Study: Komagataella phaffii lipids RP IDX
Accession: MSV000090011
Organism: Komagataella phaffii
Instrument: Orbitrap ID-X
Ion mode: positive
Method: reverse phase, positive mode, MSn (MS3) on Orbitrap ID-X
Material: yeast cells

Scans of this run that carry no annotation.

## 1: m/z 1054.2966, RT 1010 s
149.0447 = 11 | 167.0552 = 15 | 221.0842 = 21 | 225.0427 = 32 | 226.0428 = 8 |
239.0947 = 46 | 240.0957 = 15 | 281.0517 = 11 | 285.0096 = 15 | 295.1034 = 7 |
299.0616 = 79 | 300.0621 = 28 | 341.0192 = 8 | 344.9761 = 8 | 355.0698 = 100 |
356.0703 = 45 | 359.0283 = 50 | 360.0285 = 24 | 415.0366 = 22 | 416.0370 = 14 |
429.0884 = 14 | 430.0884 = 12

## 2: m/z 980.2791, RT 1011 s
281.0500 = 43 | 282.1170 = 14 | 324.9650 = 24 | 325.9270 = 14 | 327.0000 = 26 |
327.8830 = 12 | 341.0280 = 67 | 342.0570 = 43 | 355.0700 = 47 | 356.0461 = 30 |
358.8360 = 9 | 415.0691 = 24 | 416.0400 = 12 | 429.0520 = 100 | 430.1021 = 79 |
503.0410 = 39 | 503.8010 = 7 | 504.1850 = 62 | 504.8581 = 7 | 776.7720 = 6 |
777.8020 = 7 | 845.8120 = 8

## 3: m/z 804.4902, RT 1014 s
265.1360 = 4 | 373.2550 = 11 | 551.3921 = 5 | 579.3030 = 4 | 601.0410 = 4 |
639.5081 = 3 | 655.2501 = 4 | 668.2210 = 3 | 683.4841 = 19 | 735.2930 = 3 |
736.7661 = 4 | 787.0731 = 3 | 787.5370 = 100 | 788.4250 = 4

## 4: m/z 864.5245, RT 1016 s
329.2180 = 4 | 329.8221 = 4 | 373.1650 = 5 | 417.2861 = 5 | 477.3871 = 11 |
503.2370 = 5 | 522.9611 = 6 | 611.3300 = 5 | 639.3840 = 6 | 639.7310 = 5 |
653.6240 = 4 | 699.6230 = 6 | 728.0361 = 7 | 728.8470 = 10 | 743.3990 = 100 |
743.9821 = 9 | 744.3921 = 5 | 829.5391 = 19 | 829.9830 = 5 | 846.6170 = 8 |
847.1561 = 5 | 847.6090 = 81

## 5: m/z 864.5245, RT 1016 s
99.0229 = 51 | 101.1099 = 49 | 111.0636 = 55 | 129.0034 = 66 | 133.0856 = 78 |
225.0088 = 99 | 225.2502 = 100 | 237.8485 = 80 | 256.7977 = 86 | 291.9538 = 84 |
378.4092 = 84 | 497.9970 = 95 | 544.8731 = 99 | 545.0894 = 89 | 718.4979 = 88 |
862.7188 = 84

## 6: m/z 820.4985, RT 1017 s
412.7301 = 5 | 428.9050 = 4 | 477.3140 = 8 | 521.3740 = 7 | 521.7090 = 6 |
523.4771 = 4 | 547.5820 = 9 | 548.8140 = 9 | 549.5700 = 20 | 551.4951 = 4 |
561.4260 = 5 | 575.6671 = 4 | 595.3480 = 14 | 616.8110 = 9 | 655.4530 = 8 |
684.9450 = 22 | 699.4561 = 66 | 752.8871 = 16 | 785.5281 = 21 | 802.7521 = 6 |
803.4850 = 100 | 803.9550 = 6

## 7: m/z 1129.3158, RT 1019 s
149.0447 = 17 | 167.0552 = 26 | 221.0843 = 39 | 225.0428 = 45 | 239.0948 = 69 |
240.0950 = 16 | 241.0920 = 10 | 281.0511 = 16 | 285.0098 = 15 | 299.0618 = 88 |
300.0622 = 21 | 301.0593 = 16 | 355.0700 = 100 | 356.0707 = 41 | 357.0679 = 31 |
359.0286 = 70 | 360.0287 = 28 | 361.0265 = 22 | 415.0367 = 23 | 429.0884 = 32 |
430.0896 = 19 | 431.0878 = 18

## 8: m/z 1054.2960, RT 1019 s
149.0445 = 12 | 167.0551 = 23 | 221.0842 = 19 | 225.0426 = 31 | 239.0946 = 48 |
265.8878 = 4 | 281.0509 = 13 | 285.0096 = 15 | 295.1024 = 5 | 299.0616 = 76 |
341.0173 = 9 | 344.9756 = 5 | 355.0699 = 100 | 356.0739 = 3 | 359.0284 = 51 |
373.0799 = 6 | 400.9853 = 3 | 415.0368 = 25 | 418.9944 = 10 | 429.0885 = 26 |
797.0234 = 3 | 812.1260 = 4

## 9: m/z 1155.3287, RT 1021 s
128.0840 = 53 | 194.8810 = 81 | 224.1479 = 75 | 279.7524 = 84 | 331.0024 = 97 |
332.4055 = 73 | 410.8610 = 100 | 413.0068 = 79 | 435.2964 = 89

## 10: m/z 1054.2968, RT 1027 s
149.0445 = 10 | 167.0552 = 17 | 221.0842 = 21 | 225.0426 = 26 | 239.0946 = 49 |
281.0506 = 11 | 285.0096 = 16 | 295.1031 = 7 | 299.0616 = 74 | 341.0181 = 6 |
344.9762 = 8 | 355.0699 = 100 | 359.0284 = 45 | 369.1230 = 4 | 373.0812 = 7 |
415.0363 = 24 | 418.9958 = 7 | 429.0883 = 21 | 575.6912 = 3 | 714.1199 = 4 |
762.7244 = 4

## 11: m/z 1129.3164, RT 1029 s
149.0444 = 16 | 167.0549 = 25 | 221.0840 = 33 | 225.0423 = 46 | 239.0944 = 60 |
240.0956 = 17 | 281.0509 = 14 | 285.0093 = 19 | 299.0612 = 72 | 300.0615 = 23 |
301.0584 = 17 | 344.9766 = 12 | 355.0695 = 100 | 356.0702 = 37 | 357.0670 = 38 |
359.0280 = 74 | 360.0290 = 23 | 361.0259 = 21 | 415.0359 = 22 | 416.0384 = 10 |
429.0883 = 29 | 430.0889 = 12

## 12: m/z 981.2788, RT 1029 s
149.0449 = 22 | 167.0552 = 19 | 221.0836 = 24 | 225.0428 = 35 | 239.0950 = 51 |
240.0960 = 15 | 281.0511 = 21 | 286.7933 = 17 | 299.0617 = 100 | 300.0621 = 43 |
301.0588 = 19 | 324.6697 = 14 | 355.0699 = 66 | 356.0687 = 24 | 357.0675 = 21 |
359.0287 = 85 | 360.0284 = 34 | 361.0253 = 27 | 372.0072 = 15 | 415.0376 = 29 |
429.0876 = 27 | 431.0821 = 15

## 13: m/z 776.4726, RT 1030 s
329.0340 = 7 | 436.7641 = 6 | 506.0131 = 8 | 522.4230 = 6 | 552.3180 = 6 |
572.8350 = 6 | 573.8160 = 12 | 641.7900 = 18 | 655.4820 = 11 | 656.0300 = 7 |
656.4421 = 71 | 657.0930 = 11 | 709.8300 = 8 | 710.1480 = 5 | 719.5031 = 5 |
732.6561 = 7 | 733.0000 = 6 | 742.4240 = 26 | 742.8450 = 10 | 759.9760 = 19 |
760.4700 = 100 | 760.9380 = 21

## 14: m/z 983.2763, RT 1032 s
135.9418 = 37 | 150.9327 = 30 | 152.8645 = 30 | 159.0704 = 34 | 174.8118 = 34 |
239.0949 = 55 | 241.0926 = 42 | 299.0614 = 100 | 534.9969 = 46 | 615.7033 = 47 |
742.3560 = 48 | 757.6566 = 47

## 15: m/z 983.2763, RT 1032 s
281.0511 = 38 | 283.0510 = 69 | 329.0370 = 24 | 341.9261 = 34 | 342.9780 = 37 |
354.9840 = 71 | 356.9950 = 48 | 415.2840 = 27 | 429.2610 = 31 | 430.0150 = 39 |
431.0280 = 100 | 432.0930 = 45 | 433.0141 = 38 | 504.1360 = 24 | 505.3150 = 32 |
507.2690 = 57 | 607.4310 = 25 | 644.7820 = 25 | 859.1920 = 24 | 944.8911 = 28 |
960.6650 = 39 | 964.8121 = 29

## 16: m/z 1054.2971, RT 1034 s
149.0445 = 9 | 167.0551 = 21 | 182.8696 = 4 | 221.0841 = 25 | 225.0425 = 21 |
239.0947 = 40 | 272.2421 = 4 | 281.0517 = 11 | 285.0095 = 19 | 295.1033 = 6 |
299.0616 = 72 | 306.7430 = 4 | 341.0174 = 8 | 344.9767 = 8 | 346.7976 = 4 |
355.0699 = 100 | 359.0284 = 52 | 373.0812 = 7 | 415.0366 = 19 | 418.9948 = 7 |
429.0887 = 24 | 462.9654 = 5

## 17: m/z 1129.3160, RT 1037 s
149.0445 = 14 | 167.0551 = 23 | 221.0842 = 32 | 225.0425 = 33 | 239.0946 = 71 |
240.0947 = 15 | 241.0912 = 12 | 281.0511 = 11 | 285.0085 = 10 | 295.1035 = 10 |
299.0616 = 82 | 300.0619 = 23 | 301.0593 = 13 | 355.0698 = 100 | 356.0702 = 42 |
357.0676 = 31 | 359.0283 = 61 | 360.0282 = 17 | 361.0254 = 32 | 415.0356 = 19 |
429.0886 = 31 | 431.0860 = 13

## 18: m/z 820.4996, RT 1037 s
313.2540 = 5 | 328.9240 = 4 | 373.0891 = 5 | 374.0210 = 4 | 477.3120 = 13 |
523.3250 = 6 | 542.5240 = 4 | 549.5100 = 5 | 595.4390 = 24 | 616.7690 = 8 |
635.8200 = 4 | 684.3860 = 4 | 684.8290 = 15 | 699.4401 = 100 | 726.8910 = 4 |
752.7830 = 12 | 785.4741 = 18 | 785.9400 = 4 | 802.4800 = 7 | 803.5071 = 98 |
803.9400 = 6 | 804.5660 = 5

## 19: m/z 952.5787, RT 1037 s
99.0467 = 47 | 104.9203 = 41 | 105.0695 = 80 | 107.0478 = 54 | 110.9557 = 53 |
110.9951 = 58 | 111.0741 = 61 | 131.1118 = 70 | 133.0149 = 61 | 133.0856 = 82 |
178.9734 = 85 | 212.0892 = 77 | 564.7865 = 100 | 703.9779 = 92 | 825.7084 = 92

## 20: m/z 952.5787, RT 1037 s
329.0380 = 10 | 329.3760 = 12 | 356.1410 = 11 | 371.1950 = 6 | 441.2930 = 8 |
507.5950 = 6 | 533.3240 = 5 | 651.8610 = 6 | 671.1741 = 11 | 679.7330 = 12 |
688.2620 = 6 | 697.0070 = 9 | 731.6801 = 7 | 816.7960 = 6 | 817.1110 = 10 |
831.4431 = 27 | 831.7990 = 6 | 917.7151 = 18 | 934.2560 = 11 | 935.2150 = 11 |
935.6021 = 100 | 936.2230 = 7

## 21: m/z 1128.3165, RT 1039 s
149.0446 = 17 | 167.0551 = 24 | 221.0840 = 34 | 225.0425 = 41 | 239.0947 = 59 |
240.0950 = 16 | 281.0505 = 11 | 285.0092 = 22 | 295.1026 = 9 | 299.0614 = 75 |
300.0618 = 36 | 341.0184 = 11 | 344.9767 = 10 | 355.0698 = 100 | 356.0709 = 38 |
359.0284 = 72 | 360.0288 = 31 | 415.0359 = 17 | 416.0357 = 10 | 418.9966 = 8 |
429.0883 = 44 | 430.0887 = 22

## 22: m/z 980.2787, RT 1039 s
102.9337 = 5 | 133.0856 = 9 | 149.0447 = 12 | 167.0549 = 20 | 171.0110 = 7 |
205.1920 = 10 | 214.1962 = 9 | 221.0846 = 19 | 225.0426 = 29 | 239.0947 = 59 |
281.0513 = 19 | 285.0102 = 13 | 299.0616 = 100 | 325.0124 = 10 | 355.0698 = 89 |
359.0283 = 94 | 415.0366 = 27 | 428.8282 = 11 | 429.0884 = 37

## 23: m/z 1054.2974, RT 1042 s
149.0448 = 19 | 167.0555 = 17 | 221.0843 = 20 | 225.0429 = 32 | 239.0950 = 50 |
240.0946 = 14 | 281.0519 = 12 | 282.0500 = 10 | 285.0091 = 19 | 299.0617 = 84 |
300.0623 = 24 | 341.0194 = 8 | 355.0702 = 100 | 356.0707 = 41 | 359.0288 = 51 |
360.0296 = 23 | 415.0376 = 24 | 416.0382 = 10 | 429.0888 = 14 | 430.0897 = 11 |
451.1165 = 8 | 715.4982 = 8

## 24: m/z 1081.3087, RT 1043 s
136.1136 = 53 | 141.1081 = 69 | 220.8249 = 69 | 226.2719 = 78 | 310.8799 = 77 |
861.8586 = 100 | 897.0821 = 79 | 1019.0161 = 90

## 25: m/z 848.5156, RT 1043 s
249.2730 = 3 | 309.2690 = 4 | 371.1240 = 3 | 373.0350 = 7 | 373.3490 = 13 |
440.8951 = 4 | 445.2490 = 4 | 575.4820 = 3 | 637.3821 = 4 | 639.4391 = 8 |
711.7710 = 3 | 725.4520 = 5 | 727.4450 = 11 | 743.3630 = 4 | 743.6720 = 4 |
771.7930 = 4 | 787.5020 = 4 | 813.6510 = 4 | 814.0210 = 5 | 830.8710 = 4 |
831.5620 = 100 | 832.4580 = 4

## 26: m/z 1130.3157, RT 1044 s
327.9960 = 21 | 341.1170 = 41 | 341.9371 = 34 | 342.9861 = 35 | 355.0721 = 92 |
355.9970 = 52 | 357.0270 = 31 | 358.2760 = 18 | 358.8610 = 25 | 371.1330 = 15 |
429.1580 = 37 | 430.0810 = 54 | 430.9760 = 100 | 431.4680 = 14 | 431.9860 = 46 |
432.9990 = 34 | 506.0780 = 21 | 860.8010 = 17 | 996.7451 = 14 | 1030.6781 = 18 |
1045.5320 = 18 | 1110.3250 = 13

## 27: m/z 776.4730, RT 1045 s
329.2250 = 4 | 463.1360 = 4 | 504.9191 = 5 | 551.2280 = 8 | 551.5550 = 12 |
572.8060 = 3 | 591.3840 = 4 | 640.8890 = 5 | 655.4340 = 84 | 708.8340 = 5 |
741.5630 = 19 | 758.3831 = 4 | 758.9091 = 4 | 759.5601 = 100 | 760.6171 = 8

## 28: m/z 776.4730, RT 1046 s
86.9997 = 25 | 89.0527 = 26 | 103.0109 = 31 | 105.0697 = 80 | 105.9473 = 31 |
133.0857 = 100 | 220.8387 = 53 | 434.7946 = 62

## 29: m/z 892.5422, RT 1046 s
373.1371 = 14 | 373.4440 = 5 | 468.1160 = 5 | 495.6600 = 3 | 505.3860 = 4 |
507.1140 = 4 | 535.4160 = 5 | 611.6461 = 4 | 681.4741 = 6 | 683.4161 = 5 |
688.8840 = 6 | 729.8040 = 5 | 743.3750 = 5 | 771.3860 = 13 | 781.6120 = 4 |
824.6470 = 5 | 824.9620 = 4 | 857.8730 = 13 | 875.0651 = 5 | 875.6171 = 100 |
883.3840 = 4 | 892.5320 = 5

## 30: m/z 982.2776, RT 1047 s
281.0851 = 68 | 281.9830 = 48 | 282.9731 = 31 | 325.0470 = 30 | 326.9900 = 57 |
328.9661 = 41 | 340.9840 = 72 | 342.0500 = 45 | 343.0680 = 82 | 354.9910 = 58 |
355.9030 = 43 | 415.0611 = 38 | 428.9800 = 100 | 429.3720 = 53 | 430.0620 = 91 |
431.1111 = 57 | 503.1310 = 93 | 504.1620 = 28 | 505.0511 = 61 | 845.8730 = 48 |
964.8040 = 27 | 965.5820 = 37

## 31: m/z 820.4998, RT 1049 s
329.1620 = 14 | 373.0280 = 7 | 477.2670 = 16 | 480.9520 = 4 | 489.2140 = 8 |
505.0660 = 5 | 548.8550 = 4 | 549.3910 = 7 | 595.5771 = 6 | 611.2181 = 4 |
616.9161 = 15 | 629.0740 = 4 | 684.8511 = 28 | 699.3980 = 100 | 699.9270 = 7 |
700.2321 = 4 | 743.5540 = 4 | 752.6990 = 17 | 785.4880 = 31 | 802.9590 = 6 |
803.5270 = 92 | 804.1671 = 6

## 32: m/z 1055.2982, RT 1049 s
324.9440 = 17 | 326.0300 = 8 | 326.9360 = 22 | 328.0440 = 12 | 341.0130 = 35 |
342.0941 = 13 | 342.9440 = 28 | 355.0840 = 100 | 356.0480 = 57 | 357.0050 = 49 |
402.0940 = 7 | 415.0140 = 15 | 415.9170 = 18 | 428.9830 = 27 | 429.3720 = 32 |
430.2060 = 37 | 431.0011 = 31 | 503.0451 = 33 | 503.6681 = 6 | 504.0591 = 9 |
505.1130 = 17 | 1039.3770 = 10

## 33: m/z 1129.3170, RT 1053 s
167.0550 = 18 | 221.0840 = 22 | 225.0425 = 36 | 239.0944 = 64 | 240.0944 = 18 |
281.0510 = 15 | 285.0088 = 21 | 286.2538 = 11 | 299.0611 = 63 | 300.0620 = 22 |
301.0575 = 11 | 355.0696 = 100 | 356.0699 = 35 | 357.0671 = 23 | 359.0280 = 82 |
360.0288 = 25 | 361.0251 = 30 | 415.0360 = 22 | 429.0868 = 31 | 431.0852 = 12 |
489.6831 = 11 | 1049.9926 = 12

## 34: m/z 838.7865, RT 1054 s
294.8270 = 4 | 362.7831 = 7 | 363.1170 = 9 | 430.9470 = 35 | 498.8560 = 36 |
537.6400 = 18 | 551.4850 = 22 | 551.9630 = 7 | 565.6080 = 78 | 566.8151 = 55 |
567.3521 = 4 | 579.5960 = 24 | 593.6760 = 7 | 634.8820 = 72 | 659.4710 = 4 |
702.9330 = 100 | 736.4880 = 4 | 770.7891 = 55 | 778.4150 = 4 | 792.8720 = 4 |
793.4951 = 5 | 821.7110 = 4

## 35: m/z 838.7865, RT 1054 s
89.0736 = 8 | 92.9113 = 7 | 169.0195 = 12 | 180.0187 = 16 | 207.1615 = 14 |
207.1817 = 13 | 226.9512 = 100 | 359.7209 = 13 | 362.9267 = 40 | 565.5199 = 26 |
621.7202 = 14 | 651.7260 = 14 | 682.3474 = 15

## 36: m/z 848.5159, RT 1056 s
373.3920 = 5 | 430.8160 = 5 | 505.2650 = 11 | 549.4880 = 9 | 577.4190 = 10 |
583.2640 = 6 | 595.4430 = 5 | 638.4890 = 5 | 652.0851 = 5 | 662.5360 = 5 |
682.2261 = 8 | 684.1340 = 5 | 699.5151 = 5 | 711.6411 = 9 | 727.5280 = 28 |
772.1590 = 6 | 780.6721 = 7 | 781.4570 = 5 | 813.1090 = 9 | 813.6561 = 9 |
831.4160 = 82 | 831.7501 = 100

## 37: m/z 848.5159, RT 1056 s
89.0596 = 44 | 97.0380 = 31 | 105.0698 = 54 | 133.0861 = 57 | 136.9570 = 46 |
189.1312 = 77 | 218.8456 = 61 | 225.1275 = 100 | 309.8358 = 66 | 323.7608 = 73 |
358.0625 = 65 | 554.8102 = 68 | 571.6597 = 80

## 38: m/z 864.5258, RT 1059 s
313.2510 = 4 | 329.0960 = 7 | 354.7370 = 3 | 397.2020 = 3 | 463.3791 = 6 |
477.2670 = 11 | 567.0361 = 4 | 631.2021 = 3 | 639.3720 = 6 | 661.0350 = 7 |
697.9390 = 3 | 699.5610 = 7 | 728.8100 = 6 | 743.4430 = 50 | 744.1720 = 4 |
804.6150 = 5 | 829.5540 = 16 | 846.3850 = 4 | 847.5480 = 100 | 848.2820 = 9 |
849.9450 = 3 | 855.4850 = 4

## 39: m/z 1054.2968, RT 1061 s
113.9194 = 6 | 146.0590 = 7 | 167.0550 = 25 | 221.0846 = 17 | 225.0427 = 33 |
239.0950 = 45 | 281.0518 = 14 | 285.0090 = 15 | 299.0619 = 82 | 300.0620 = 19 |
313.1129 = 9 | 355.0699 = 100 | 356.0707 = 43 | 359.0286 = 48 | 360.0300 = 18 |
373.1705 = 9 | 415.0354 = 18 | 416.0361 = 14 | 417.6508 = 10 | 429.0891 = 15 |
1045.9150 = 10 | 1052.3462 = 12

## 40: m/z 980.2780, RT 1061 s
149.0442 = 8 | 167.0554 = 17 | 170.0128 = 9 | 175.2247 = 11 | 225.0430 = 25 |
239.0944 = 42 | 281.0511 = 20 | 299.0617 = 100 | 324.7136 = 11 | 344.9778 = 13 |
355.0702 = 65 | 359.0285 = 77 | 415.0370 = 26 | 428.7097 = 12 | 429.0885 = 43 |
489.3080 = 10 | 614.9277 = 11 | 779.8259 = 14 | 860.1544 = 12

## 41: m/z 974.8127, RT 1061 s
362.9321 = 9 | 373.9930 = 6 | 430.8081 = 14 | 498.9740 = 8 | 500.0070 = 5 |
524.9270 = 6 | 566.8540 = 25 | 634.8090 = 52 | 635.5750 = 7 | 702.9600 = 100 |
768.1950 = 5 | 770.7241 = 31 | 771.0771 = 43 | 820.9390 = 6 | 821.7910 = 7 |
838.4821 = 4 | 838.8680 = 90 | 872.7820 = 4 | 906.6780 = 57 | 914.8710 = 5 |
928.8140 = 8 | 957.0710 = 14

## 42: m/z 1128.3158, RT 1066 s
149.0445 = 9 | 167.0555 = 28 | 221.0843 = 18 | 225.0428 = 39 | 239.0947 = 54 |
281.0511 = 10 | 285.0098 = 12 | 299.0616 = 69 | 300.0629 = 15 | 341.0181 = 10 |
341.2375 = 10 | 344.9774 = 11 | 355.0700 = 100 | 356.0712 = 35 | 359.0286 = 67 |
360.0281 = 28 | 415.0366 = 20 | 416.0374 = 9 | 418.9950 = 11 | 429.0892 = 34 |
697.5440 = 10 | 900.7341 = 10

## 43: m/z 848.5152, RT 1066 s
251.0391 = 5 | 271.1940 = 3 | 311.2890 = 5 | 373.3070 = 14 | 397.0700 = 3 |
445.4021 = 5 | 533.3270 = 5 | 681.3600 = 3 | 711.8170 = 4 | 727.4731 = 19 |
729.4971 = 4 | 787.3900 = 5 | 802.8240 = 4 | 813.4680 = 6 | 816.2191 = 3 |
825.5041 = 4 | 830.8320 = 11 | 831.5621 = 100 | 832.0320 = 5 | 832.3820 = 3

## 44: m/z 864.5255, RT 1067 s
311.1291 = 4 | 329.3310 = 7 | 477.4270 = 13 | 567.5790 = 6 | 584.6090 = 5 |
639.0760 = 8 | 639.4310 = 18 | 655.2770 = 7 | 660.7480 = 4 | 670.7460 = 5 |
679.4940 = 4 | 699.5270 = 6 | 727.7310 = 4 | 728.5290 = 5 | 743.4810 = 70 |
744.7031 = 5 | 787.4061 = 5 | 820.7420 = 4 | 829.6320 = 31 | 846.8760 = 11 |
847.5291 = 100 | 847.9890 = 12

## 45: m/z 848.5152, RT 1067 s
89.0594 = 62 | 103.8723 = 44 | 105.0698 = 100 | 133.0860 = 66 | 137.9505 = 54 |
137.9894 = 60 | 159.8983 = 52 | 225.1272 = 94 | 489.4721 = 89 | 671.7670 = 85

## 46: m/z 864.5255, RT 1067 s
95.0465 = 38 | 105.0698 = 69 | 133.0856 = 100 | 141.9621 = 47 | 250.8276 = 56 |
407.3049 = 72 | 824.4562 = 67

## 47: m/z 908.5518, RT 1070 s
280.9670 = 15 | 329.2570 = 17 | 341.0280 = 31 | 341.9271 = 39 | 343.0251 = 40 |
354.9601 = 49 | 356.0161 = 23 | 357.0240 = 23 | 429.0700 = 45 | 430.1510 = 42 |
431.0980 = 79 | 551.3780 = 12 | 606.5341 = 13 | 683.5651 = 13 | 696.5630 = 11 |
772.0880 = 14 | 787.6100 = 100 | 865.2990 = 15 | 873.5080 = 37 | 890.7920 = 11 |
891.5330 = 96 | 892.0231 = 20

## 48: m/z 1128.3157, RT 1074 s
149.0446 = 11 | 167.0551 = 26 | 221.0843 = 20 | 225.0425 = 40 | 239.0945 = 52 |
240.0962 = 11 | 281.0517 = 12 | 285.0092 = 12 | 295.1023 = 10 | 299.0613 = 67 |
300.0621 = 13 | 341.0180 = 14 | 355.0697 = 100 | 356.0693 = 33 | 359.0283 = 76 |
360.0288 = 31 | 415.0360 = 18 | 429.0886 = 26 | 430.0887 = 21 | 826.2424 = 11 |
858.8723 = 10 | 1042.6908 = 10

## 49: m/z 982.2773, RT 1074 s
281.0941 = 41 | 282.1681 = 14 | 282.9901 = 15 | 324.9690 = 33 | 340.9861 = 41 |
342.0870 = 25 | 342.9961 = 17 | 355.1720 = 25 | 355.9760 = 26 | 356.9560 = 21 |
416.0670 = 15 | 429.1700 = 100 | 430.1501 = 61 | 430.9531 = 52 | 503.0840 = 40 |
504.1060 = 39 | 505.0951 = 70 | 709.6620 = 21 | 845.8130 = 33 | 846.8940 = 14 |
879.5990 = 15 | 964.5400 = 18

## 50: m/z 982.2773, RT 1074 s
225.0431 = 49 | 239.0946 = 62 | 266.0607 = 23 | 272.2396 = 29 | 295.1915 = 24 |
298.7206 = 24 | 299.0614 = 100 | 300.0629 = 58 | 301.0594 = 37 | 336.9915 = 22 |
355.0706 = 60 | 356.0709 = 36 | 359.0279 = 84 | 360.0294 = 35 | 415.0373 = 30 |
417.0349 = 41 | 429.0909 = 32 | 434.0074 = 27 | 522.9976 = 27 | 565.1010 = 34 |
845.3578 = 28 | 965.8384 = 27

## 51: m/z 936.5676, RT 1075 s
333.1410 = 7 | 352.9650 = 4 | 372.9400 = 8 | 373.2410 = 4 | 491.2120 = 4 |
577.3150 = 4 | 593.4520 = 4 | 621.6680 = 4 | 663.5820 = 9 | 664.6960 = 7 |
732.5350 = 9 | 742.8791 = 4 | 771.4660 = 8 | 815.3130 = 12 | 834.1150 = 4 |
859.6790 = 5 | 862.0540 = 5 | 868.7581 = 11 | 871.3430 = 6 | 876.7310 = 4 |
913.3200 = 6 | 919.5930 = 100

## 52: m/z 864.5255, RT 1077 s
251.1110 = 5 | 329.3630 = 6 | 373.2860 = 7 | 419.3580 = 4 | 477.2491 = 6 |
489.1780 = 4 | 592.7341 = 7 | 639.4880 = 13 | 725.5810 = 4 | 728.8280 = 4 |
743.4301 = 81 | 743.7640 = 5 | 744.1670 = 5 | 787.8370 = 4 | 803.3870 = 4 |
820.4531 = 4 | 829.4991 = 18 | 829.9270 = 9 | 846.7500 = 11 | 847.1600 = 4 |
847.5450 = 100 | 848.0930 = 6

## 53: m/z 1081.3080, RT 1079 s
381.3770 = 23 | 503.1460 = 21 | 538.6721 = 20 | 684.7290 = 14 | 707.4020 = 16 |
742.1490 = 18 | 742.8030 = 13 | 810.6620 = 21 | 818.7030 = 16 | 878.8070 = 34 |
888.6990 = 14 | 912.2090 = 19 | 912.6620 = 24 | 925.6931 = 17 | 939.4010 = 15 |
946.8470 = 23 | 1003.0110 = 100 | 1013.7280 = 21 | 1017.2831 = 19 | 1047.6750 = 13 |
1053.8671 = 12 | 1064.2570 = 14

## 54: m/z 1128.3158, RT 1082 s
137.9782 = 11 | 149.0449 = 18 | 167.0552 = 18 | 221.0840 = 25 | 225.0430 = 52 |
239.0946 = 70 | 240.0942 = 12 | 281.0520 = 14 | 285.0099 = 14 | 295.1042 = 13 |
299.0618 = 80 | 300.0624 = 20 | 318.2185 = 11 | 355.0697 = 100 | 356.0707 = 56 |
359.0288 = 79 | 360.0290 = 34 | 365.1061 = 11 | 415.0354 = 25 | 429.0892 = 33 |
430.0877 = 24 | 554.0276 = 13

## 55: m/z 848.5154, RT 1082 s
311.1451 = 5 | 352.9990 = 4 | 373.2130 = 12 | 379.0010 = 3 | 397.2240 = 4 |
463.3321 = 4 | 681.6470 = 4 | 712.1330 = 3 | 713.0240 = 6 | 727.4171 = 12 |
727.7200 = 4 | 743.5310 = 6 | 791.7860 = 3 | 813.6180 = 4 | 814.0310 = 3 |
830.6840 = 8 | 831.5470 = 100 | 832.8771 = 8

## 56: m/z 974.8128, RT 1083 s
362.9561 = 6 | 431.0370 = 23 | 498.8740 = 11 | 565.2380 = 7 | 566.8951 = 41 |
634.8860 = 44 | 635.2430 = 6 | 702.5341 = 4 | 702.9650 = 100 | 703.6411 = 4 |
770.8801 = 82 | 771.2170 = 6 | 771.7740 = 6 | 837.9731 = 5 | 838.8440 = 97 |
872.8570 = 5 | 897.5771 = 6 | 906.7921 = 26 | 907.3691 = 8 | 948.1160 = 6 |
956.6540 = 5 | 957.6401 = 9

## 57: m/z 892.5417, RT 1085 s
266.9330 = 5 | 309.0860 = 10 | 323.3160 = 5 | 355.0790 = 7 | 357.1580 = 5 |
373.2640 = 14 | 381.2951 = 6 | 460.4761 = 5 | 484.7320 = 5 | 549.1760 = 14 |
603.5310 = 6 | 619.5601 = 6 | 620.8381 = 11 | 683.5240 = 10 | 757.0230 = 15 |
771.4600 = 13 | 847.0510 = 6 | 857.6440 = 11 | 860.8950 = 8 | 874.8730 = 7 |
875.6110 = 100 | 876.1451 = 9

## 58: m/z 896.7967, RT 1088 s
352.7670 = 6 | 362.8490 = 4 | 378.3280 = 4 | 420.8641 = 8 | 430.9590 = 5 |
488.9110 = 18 | 498.8490 = 8 | 525.6580 = 4 | 556.8240 = 22 | 567.0220 = 4 |
624.8060 = 56 | 625.8630 = 4 | 692.8220 = 85 | 693.3340 = 10 | 760.8470 = 100 |
761.7820 = 11 | 802.4530 = 6 | 828.4910 = 4 | 828.8491 = 51 | 866.5370 = 4 |
879.5851 = 6 | 879.9370 = 4

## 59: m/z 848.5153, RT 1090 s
267.1130 = 4 | 329.2590 = 4 | 357.1270 = 4 | 373.1230 = 4 | 550.2781 = 4 |
595.6240 = 3 | 654.6680 = 5 | 691.3680 = 4 | 711.7350 = 7 | 712.9440 = 3 |
725.4560 = 5 | 727.4190 = 12 | 727.9910 = 4 | 728.6130 = 4 | 743.3950 = 7 |
772.7380 = 3 | 787.3640 = 4 | 800.0690 = 5 | 818.5290 = 4 | 830.7560 = 11 |
831.1600 = 4 | 831.6021 = 100

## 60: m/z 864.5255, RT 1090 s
251.0760 = 7 | 269.1140 = 4 | 283.0771 = 4 | 329.3380 = 8 | 373.2300 = 3 |
399.3100 = 4 | 431.1151 = 5 | 477.1980 = 9 | 523.2550 = 4 | 593.3630 = 4 |
715.4240 = 5 | 729.0870 = 9 | 743.4550 = 26 | 804.4160 = 5 | 829.4960 = 12 |
829.8270 = 7 | 830.2950 = 4 | 846.8210 = 7 | 847.5231 = 100 | 847.9270 = 7 |
848.3550 = 4

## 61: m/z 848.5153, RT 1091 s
105.0698 = 100 | 133.0856 = 71 | 155.0674 = 46 | 175.0649 = 40 | 218.2010 = 38 |
225.1273 = 52 | 230.2527 = 40 | 237.9088 = 46 | 241.0431 = 46 | 269.7307 = 46 |
381.0027 = 56 | 441.8241 = 50 | 473.2482 = 56 | 661.8006 = 50

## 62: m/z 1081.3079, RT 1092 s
117.9167 = 43 | 223.1125 = 83 | 254.9105 = 77 | 372.0955 = 72 | 421.3500 = 79 |
441.2399 = 81 | 640.6416 = 75 | 673.4302 = 88 | 716.4226 = 78 | 744.3649 = 84 |
762.3911 = 85 | 955.3802 = 100 | 1041.3129 = 77 | 1051.3965 = 81 | 1051.8367 = 91

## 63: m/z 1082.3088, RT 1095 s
107.9438 = 61 | 110.9139 = 66 | 130.0366 = 70 | 133.0122 = 72 | 142.1802 = 81 |
152.8178 = 69 | 171.1032 = 79 | 179.9793 = 93 | 186.0861 = 82 | 196.9719 = 78 |
602.2256 = 89 | 687.9793 = 100
